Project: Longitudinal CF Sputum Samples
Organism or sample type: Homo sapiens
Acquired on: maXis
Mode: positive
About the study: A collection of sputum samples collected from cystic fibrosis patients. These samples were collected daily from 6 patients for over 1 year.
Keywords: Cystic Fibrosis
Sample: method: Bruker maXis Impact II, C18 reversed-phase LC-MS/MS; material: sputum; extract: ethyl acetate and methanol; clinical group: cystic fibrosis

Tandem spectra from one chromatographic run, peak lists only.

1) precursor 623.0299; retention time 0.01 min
strong (>30%): 623.0312 540.0072
medium (5-30%): 477.9923 558.0143 413.9773 455.9843 475.9953 393.9712 331.9507 274.9279 329.9579 351.9590 415.9654 541.0293 289.9427 206.9692

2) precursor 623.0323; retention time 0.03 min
strong (>30%): 623.0332 540.0016
medium (5-30%): 477.9880 558.0129 455.9859 475.9902 413.9746 540.9997 393.9701 287.9445 292.9276

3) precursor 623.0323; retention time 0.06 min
strong (>30%): 623.0298 540.0049
medium (5-30%): 477.9864 455.9879 393.9660 541.0090 558.0181 475.9927 267.9402 353.9589

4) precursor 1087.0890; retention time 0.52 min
strong (>30%): 922.0091
medium (5-30%): 923.0168 166.0868 924.0134

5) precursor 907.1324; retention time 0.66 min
strong (>30%): 255.0542 374.1118
medium (5-30%): 375.1141 356.1015 256.0567
weak (<5%): 376.1095

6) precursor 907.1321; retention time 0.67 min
strong (>30%): 255.0536 374.1120
medium (5-30%): 375.1144 356.1013 256.0593 376.1109

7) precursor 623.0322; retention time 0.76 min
strong (>30%): 540.0093 623.0372
medium (5-30%): 475.9976 393.9719 477.9881 558.0085 455.9837 415.9687 329.9604 203.1056

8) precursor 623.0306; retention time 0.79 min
strong (>30%): 623.0263 540.0004
medium (5-30%): 558.0176 477.9861 393.9691 475.9989 415.9726 455.9899 291.9307 540.0769

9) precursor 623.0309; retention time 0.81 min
strong (>30%): 623.0302 540.0024 541.0035
medium (5-30%): 413.9759 477.9877 475.9870 331.9537 457.9963 455.9986 558.0209 393.9681

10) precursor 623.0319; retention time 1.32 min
strong (>30%): 540.0056 623.0309
medium (5-30%): 558.0167 477.9904 455.9857 475.9938 393.9707 351.9584 541.0096 353.9510 248.9851 457.9728 495.9934 415.9815 478.9834
weak (<5%): 476.0434 494.0011 269.9366

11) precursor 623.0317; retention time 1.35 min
strong (>30%): 623.0316 540.0040 558.0144
medium (5-30%): 477.9844 476.0065 455.9918 393.9696 541.0105 351.9567 333.9479 413.9737 247.9302 274.9305 371.9601 394.9652 373.9614 415.9683 125.9914

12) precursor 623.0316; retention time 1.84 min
strong (>30%): 623.0294 540.0052 477.9839
medium (5-30%): 475.9951 558.0129 393.9740 455.9871 413.9753 331.9502 395.9641 125.9913 247.9326 287.9501 541.0105 291.9366 354.9391 496.0048 415.9688

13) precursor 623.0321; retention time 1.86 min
strong (>30%): 623.0325 540.0065 477.9865 558.0145
medium (5-30%): 393.9683 475.9976 413.9797 540.9976 455.9904 269.9351 457.9820 478.9823 352.9405 291.9377 168.0003 353.9617 415.9670 479.9820

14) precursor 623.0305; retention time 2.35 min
strong (>30%): 623.0275 540.0087
medium (5-30%): 477.9821 455.9883 393.9740 331.9512 558.0136 413.9767 333.9487 395.9651 475.9956 354.9357 541.0053 559.0256 618.5924 182.0921 353.9556 431.0938

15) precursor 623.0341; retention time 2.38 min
strong (>30%): 623.0315 540.0032 477.9890 393.9716
medium (5-30%): 415.9769 455.9802 558.0156 475.9882 541.0035 290.9284 331.9524 289.9451 413.9784 457.9835 354.9371 487.2722 602.0146 333.9732

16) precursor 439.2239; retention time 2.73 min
strong (>30%): 215.1384 354.1705 110.0724 171.1137 356.1478 143.1173 227.1031 267.1107 396.1505 424.1393
medium (5-30%): 162.1005 199.1067 216.1360 120.0828 221.1015 182.0782 235.1170 352.1924

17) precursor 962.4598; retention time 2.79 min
strong (>30%): 962.4654
medium (5-30%): 459.2543 773.3534 861.4128 959.9581 410.1719 366.1408 885.4677 474.2924 771.2728 768.7356 510.1978 675.3746 772.7649 894.1664 718.2983 412.6866 905.7672

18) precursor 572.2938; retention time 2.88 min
strong (>30%): 229.1556 203.1034 215.1313 129.1013 291.1419
medium (5-30%): 187.1100 230.1577 416.1846 385.1212 507.2741 572.2985 183.1501 245.0781 197.1279 292.1458 313.1767 521.3099 505.2679

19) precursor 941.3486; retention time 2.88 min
strong (>30%): 941.3488 776.2676 648.2109
medium (5-30%): 273.1550 274.0909 630.1949 292.1031 510.2106 215.1377 758.2520 556.1974 633.6372 543.1626 592.2181 620.2222 127.0847 777.2762 169.1329

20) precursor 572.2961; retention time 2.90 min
strong (>30%): 229.1550 187.1094
medium (5-30%): 291.1451 245.0795 166.0891 442.2304 112.0892 485.2332 106.0536 182.0922 267.1291 341.1806 470.7401 129.1011 231.0932 328.2169 440.2133 229.1151

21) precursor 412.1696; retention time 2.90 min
strong (>30%): 201.1242 136.0743 173.0902
medium (5-30%): 170.0611 187.1053 197.1278 147.1133 86.0954 159.0917 141.0628 110.0727 223.1105 113.0726 84.0796 129.1039 167.0891 202.1200 155.0777

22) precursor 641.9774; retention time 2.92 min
strong (>30%): 203.1021
medium (5-30%): 639.3148 640.3374 440.2444 639.2670 508.3091 204.1046 525.2712 395.2315 520.2543 155.0821 570.0913 268.1638 201.1235 486.2526 540.3075 344.1584 185.0906

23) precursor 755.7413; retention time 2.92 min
strong (>30%): 755.7378
medium (5-30%): 752.3293 752.4111 753.3824 526.2967 459.1841 501.1717 424.1993 586.2894 343.1953 753.2855 534.2591 753.7581 627.8578 753.3366 517.2654 515.2493 375.1157

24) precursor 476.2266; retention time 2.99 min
strong (>30%): 201.1238 244.0936
medium (5-30%): 245.0791 129.1036 215.1384 291.1410 231.1740 292.1469 216.0947 229.1178 187.0685 102.0534 217.0845 229.1616 202.1192 231.0949 243.1304 294.1899

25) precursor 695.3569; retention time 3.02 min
strong (>30%): 695.3614 215.1407
medium (5-30%): 481.2141 693.3851 693.2845 692.3513 467.2711 687.8185 526.2980 630.6416 454.2002 648.2119 325.1847 588.2978 231.0979 244.0900 613.0920 684.3263

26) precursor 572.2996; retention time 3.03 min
strong (>30%): 291.1440 229.1543
medium (5-30%): 231.0981 203.1025 464.7207 292.1487 507.2644 442.2248 129.1015 543.2796 416.2011 456.2084 215.1393 197.1301 337.6925 229.1194 450.7278 465.2196

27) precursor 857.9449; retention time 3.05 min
strong (>30%): 857.9424
medium (5-30%): 511.2394 856.4292 856.3393 739.3073 855.4816 791.6716 743.3134 690.1901 360.2156 784.3826 815.9106 855.3900 519.7896 624.6325 854.8892 659.3627 442.1344

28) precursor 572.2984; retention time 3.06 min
strong (>30%): 291.1438 229.1537 203.1035 231.0953 456.2079 313.1848 292.1470 464.7234 442.2241
medium (5-30%): 507.2654 465.2180 543.2741 416.1880 337.6867 183.1474 215.1371 245.0753 507.7698

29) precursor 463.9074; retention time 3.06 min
strong (>30%): 215.1385 110.0702 267.1093 201.1238
medium (5-30%): 136.0749 454.2415 102.0564 231.0974 86.0987 120.0827 263.1333 216.0976 182.0792 316.1735 129.1019 396.1472 243.1325 424.1430

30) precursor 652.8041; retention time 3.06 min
strong (>30%): 652.8028
medium (5-30%): 651.2794 643.8037 226.1175 650.3751 129.1019 649.9643
weak (<5%): 355.1516 155.0812 492.1624 650.6169 159.0805 445.1929 649.3023 244.1695 441.2199 572.2037 537.2842

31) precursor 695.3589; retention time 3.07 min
strong (>30%): 695.3566
medium (5-30%): 481.2066 693.3234 692.3176 215.1410 687.3318 588.2867 201.1232 216.0949 515.2295 582.3333 314.1813 665.3921 588.7912 383.2084 693.2624 129.1017 384.1862

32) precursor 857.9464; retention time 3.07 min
strong (>30%): 857.9408
medium (5-30%): 856.3856 855.4642 855.4032 659.8410 274.0923 856.4422 587.7911 856.3403 341.1904 855.3026 798.3007 204.1000 612.6256 856.1171 784.3382 485.7303 599.3284

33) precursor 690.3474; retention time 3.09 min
strong (>30%): 435.1894 387.2224 690.3440
medium (5-30%): 251.1071 506.2243 286.1432 185.0908 436.1868 688.3843 417.1794 252.1418 185.1264 360.1844 474.2648 136.0759 672.3128 270.1396 157.0958

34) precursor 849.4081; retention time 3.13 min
strong (>30%): 849.4070
medium (5-30%): 502.2547 348.1669 503.2437 831.4069 349.1686 204.0886 847.4506 808.0073 415.2011 484.2372 116.0745 719.3226 245.0755 660.3831
weak (<5%): 846.8483 542.2574 270.1488

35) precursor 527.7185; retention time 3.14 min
strong (>30%): 229.1561 187.1413 136.0755 227.1027 216.1348 229.1193 268.1431 199.1044 120.0820 197.1257 157.0988 110.0712 277.1099 524.2555 215.1362 293.1123 102.0550 202.0841

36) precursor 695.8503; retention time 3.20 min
strong (>30%): 695.8511 244.0921 514.2570 357.1730 613.3318 684.3625 329.1829 688.3314 570.3151 693.4015 216.0953 694.3266
medium (5-30%): 693.3835 271.1745 614.3345 229.1175 617.2919 674.3492

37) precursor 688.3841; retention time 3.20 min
strong (>30%): 387.2216 688.3821 185.0925
medium (5-30%): 199.1039 474.2444 270.1437 302.1768 553.2591 215.1372 229.1509 339.1657 211.1116 588.3118 342.2065 224.1066 458.1804 535.2437 672.2784

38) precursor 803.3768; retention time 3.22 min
strong (>30%): 803.3768 668.2895 415.2509 686.2982 559.3085 555.1987 472.2726 669.2862 573.2147
medium (5-30%): 687.2981 785.3575 658.2998 329.1488 424.2154 640.2850 650.2760 416.2552 337.1858

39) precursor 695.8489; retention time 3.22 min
strong (>30%): 695.8445 244.0914 514.2632 357.1783
medium (5-30%): 613.3210 215.1412 596.3010 693.3110 564.2333 674.8390 694.3080 271.1718 455.6833 229.1544 187.1069 497.2368 358.1792 352.1968

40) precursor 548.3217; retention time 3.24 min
strong (>30%): 199.1790 215.1371 86.0958 201.1246 227.1761 231.0957 244.1642 213.0878 539.3181 302.1292 229.1200
medium (5-30%): 548.3207 211.1416 182.0788 200.1833 316.1469 341.1759 116.0693

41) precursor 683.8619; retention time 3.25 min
strong (>30%): 683.8638
medium (5-30%): 472.2399 229.1558 674.3668 682.3000 491.2450 583.1357 681.3086 120.0789 471.2904 326.1702 675.3615 680.3229 585.2867 681.3849 233.1621 215.1378 627.8228

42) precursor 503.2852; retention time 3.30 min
strong (>30%): 503.2905 129.1017 120.0823 136.0771 86.0973
medium (5-30%): 201.1234 227.1033 494.7683 215.1376 229.1551 147.1142 187.1080 173.1306 254.1536 159.0896 494.1856 187.0771 500.3421

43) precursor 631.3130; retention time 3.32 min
strong (>30%): 629.3691 143.1180 263.1406 350.1685 629.0258 389.1267 243.1318 354.1649 428.2468 136.0763 329.1515 299.1493 555.2913 132.1002 629.3151 157.1029 629.2582 397.2166

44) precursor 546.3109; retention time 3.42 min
strong (>30%): 302.1319 201.1264 215.1371 136.0753 173.1253 229.1206 173.0890 120.0816 245.1874 129.1016
medium (5-30%): 203.1056 302.1653 364.1840 188.1108 358.1568 197.1312 267.1374 298.1357

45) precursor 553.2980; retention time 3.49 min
strong (>30%): 325.1501 297.1557 438.2324
medium (5-30%): 267.1165 371.2285 229.1561 136.0744 120.0798 258.1431 410.2359 187.1078 129.1028 211.1436 326.1513 457.2680 215.1392 166.0851 550.8070

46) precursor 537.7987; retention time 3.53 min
strong (>30%): 279.1703 259.0925 136.0751 205.0940 231.0956 120.0817 243.1333
medium (5-30%): 388.1449 383.2763 129.1010 279.0985 188.0704 263.1374 233.1637 215.1350 159.0940 132.1021 211.1415

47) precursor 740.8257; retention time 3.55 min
strong (>30%): 740.8251 290.1684
medium (5-30%): 189.1240 646.7709 201.1260 555.3571 555.8514 272.1208 737.3843 654.3418 217.1234 653.8335 697.8046 495.2175 738.3343 406.1950 534.2026 738.4017

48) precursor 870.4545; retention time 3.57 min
strong (>30%): 628.3268 870.4542 398.1651
medium (5-30%): 497.2345 629.3318 640.2914 739.3577 622.2808 287.1363 740.3672 630.3325 498.2331 270.1071 469.2354 399.1689 611.2974 511.2499 721.3521

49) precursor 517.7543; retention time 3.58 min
strong (>30%): 188.0693 120.0819 201.1224 136.0737
medium (5-30%): 235.1131 143.1163 286.1454 129.1032 187.1052 311.1445 359.1814 215.1383 233.1511 205.0954 229.1566 415.2300 357.2133 279.1729

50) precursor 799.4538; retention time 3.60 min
strong (>30%): 613.3521 300.1550 399.2235 512.3063 595.3439 187.1085
medium (5-30%): 614.3633 500.2743 229.1552 400.2250 514.2841 288.1556 401.2095 615.3588 314.2064 301.1609 284.1935 215.1328

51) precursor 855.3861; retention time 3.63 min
strong (>30%): 855.3798 531.2034 350.1342 852.4194
medium (5-30%): 736.8495 741.3597 182.0858 853.4233 736.3468 503.2548 742.3621 851.9083 737.3384 728.3304 772.3718 532.2154 635.6220 764.8498

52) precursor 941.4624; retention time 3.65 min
strong (>30%): 741.3452 941.4644 742.3507
medium (5-30%): 374.2062 503.2566 293.1123 703.3650 531.2095 411.2589 743.3547 298.1714 532.2045 505.2688 937.9527 566.2183 438.2487 475.2518 761.3914

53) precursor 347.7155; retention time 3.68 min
strong (>30%): 251.1497 223.1562 110.0723 344.1672
medium (5-30%): 224.1571 86.0970 178.1337 252.1545 302.1614 233.1429 120.0786 326.1623 136.0792 316.1765 345.1794 207.1599 271.1817 206.1339

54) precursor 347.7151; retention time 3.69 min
strong (>30%): 251.1503 223.1546 110.0706 344.1686
medium (5-30%): 86.0954 302.1627 178.1336 136.0788 252.1499 224.1548 233.1336 242.1473 197.1293 207.1136 166.0606 235.1242 138.0678 179.1336

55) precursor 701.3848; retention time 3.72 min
strong (>30%): 701.3807
medium (5-30%): 271.1385 699.3745 502.7739 426.2012 532.2563 445.2281 698.4247 243.1344 431.2498 470.2616 384.2282 698.6655 86.0961 472.2495 522.2294 451.2131 695.3839

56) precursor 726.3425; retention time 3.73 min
strong (>30%): 726.3395
medium (5-30%): 129.1046 294.1805 723.3508 226.1202 723.3892 373.1797
weak (<5%): 717.8253 316.1155 355.1585 240.1333 481.7881 229.1545 657.2982 429.1989 542.2404 244.1319 724.4239

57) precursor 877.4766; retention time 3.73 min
strong (>30%): 877.4800
medium (5-30%): 618.2883 120.0796 215.1393 874.4562 159.0881 875.4330 357.1720 287.1304 873.4702 136.0736 756.3959 875.4657 630.3049 586.2877 524.2387 501.2062 545.2667

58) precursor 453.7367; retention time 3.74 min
strong (>30%): 173.1278 230.0767 202.0818 451.2261 417.2464 184.0723
medium (5-30%): 201.1230 120.0820 343.1622 254.1592 288.1990 401.2229 281.1123 452.2339 185.0546 302.1702 436.7202 174.1302

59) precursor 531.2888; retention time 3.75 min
strong (>30%): 215.1387 276.0411
medium (5-30%): 216.1386 120.0817 300.1531 143.1189 277.0435 313.1559 362.2000 278.0386 101.0749 459.2253 245.1251
weak (<5%): 424.2250 472.7435 531.2886 136.0752 295.1724

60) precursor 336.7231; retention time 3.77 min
strong (>30%): 299.2185 327.2104 214.1281
medium (5-30%): 169.1077 197.1039 300.2181 86.0954 282.1916 132.1050 326.2319 231.1529 129.1101 112.0886 130.0621 213.1469 143.1187 233.1488 124.1111

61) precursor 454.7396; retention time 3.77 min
strong (>30%): 173.1287 254.1602
medium (5-30%): 401.2277 351.6974 201.1223 237.1332 352.1995 86.0974 174.1331 402.2292 302.1694 373.2340 185.1001 384.2043 120.0818 230.0773 205.1152 293.1590

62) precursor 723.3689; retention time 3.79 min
strong (>30%): 185.1648 213.1591 723.3674 263.1353 229.1561 300.1921
medium (5-30%): 316.1145 717.3730 717.0355 720.3882 710.8555 608.3225 717.7076 429.2017 186.1706 629.8328 572.2163 721.3981

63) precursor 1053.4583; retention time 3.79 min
strong (>30%): 1053.4480 833.3549
medium (5-30%): 964.4209 704.3190 274.0923 1051.4564 902.5119 965.4074 576.2673 478.1965 834.3734 1051.5813 530.2459 607.2321 780.3116 948.3931 719.3309 205.1012

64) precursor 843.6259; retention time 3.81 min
strong (>30%): 843.6272
medium (5-30%): 572.2145 643.2552 841.3222 459.2379 782.3453 840.3718 841.4163 231.1705 776.3413 187.1078 840.4888
weak (<5%): 501.1762 491.1703 367.2216 752.4107 233.1606 508.1788

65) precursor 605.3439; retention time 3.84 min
strong (>30%): 605.3404 602.7997 603.3088 215.1394 226.1177
medium (5-30%): 136.0741 129.1025 187.1417 173.1287 201.1194 244.0914 229.1516 553.2598 565.9931 557.2936 484.2304 491.2295 487.2577

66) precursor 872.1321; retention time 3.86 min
strong (>30%): 872.1365
medium (5-30%): 870.3987 870.1091 869.6136 869.8850 869.4070 843.8720 843.3647 870.4665 868.0284 843.6370 487.2360 869.3565 279.1374 865.3522 863.3460 626.2521 844.6302

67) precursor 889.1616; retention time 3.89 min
strong (>30%): 843.6254 843.3755 843.8733 844.1284 843.1195
medium (5-30%): 844.3739 886.4597 244.1338 844.6313 885.4492 887.5025 886.3604 581.3534 429.2684 870.1125 818.3759 843.9747 861.6241

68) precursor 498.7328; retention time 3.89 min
strong (>30%): 182.0836 136.0776 165.0558 424.1950 217.1313 229.1565 235.1173 110.0703 201.1214 233.1634 294.1763
medium (5-30%): 295.1480 434.2123 369.2378 334.6646 102.0539 329.1534 397.1603

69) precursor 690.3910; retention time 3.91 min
strong (>30%): 687.3749 357.1767 456.2447 569.3320 576.3251 690.3952 631.8533 231.1714 457.2629 229.1153
medium (5-30%): 227.1044 688.3800 683.3538 358.1853 632.3564 136.0735 688.3337 201.1240

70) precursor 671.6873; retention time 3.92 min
strong (>30%): 263.1401
medium (5-30%): 457.2628 264.1422 340.1856 458.2607 215.1347 669.4083 318.1302 120.0820 229.1602 544.2949 585.2927 669.8943 130.0652 568.2726 227.1034 323.1682 159.0885

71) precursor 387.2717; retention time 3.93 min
strong (>30%): 205.1303
medium (5-30%): 178.1200 206.1346 223.1393 136.0770 179.1213 197.1223
weak (<5%): 129.1011 120.0828

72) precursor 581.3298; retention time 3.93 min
strong (>30%): 120.0822 496.3614 579.7620 203.1353 215.1431 129.1007 353.1835 132.1046 390.7373 270.1923 523.2209 497.9468 575.6589 201.1195 486.2401 185.1290 223.1104 203.1051

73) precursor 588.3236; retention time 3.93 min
strong (>30%): 233.1648 120.0811 199.1814 227.1737 261.1563
medium (5-30%): 588.3209 573.3450 575.3203 234.1693 344.1426 344.1797 215.1339 504.2400 460.2535 182.0807 571.2548 243.1266 228.1377

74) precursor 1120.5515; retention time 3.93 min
strong (>30%): 1120.5498 628.3281
medium (5-30%): 989.4631 741.4116 890.3986 990.4740 629.3373 630.3329 891.4039
weak (<5%): 742.4001 380.1386 398.1719 493.2276 971.4380 611.3114 359.2288 497.2458 415.2359
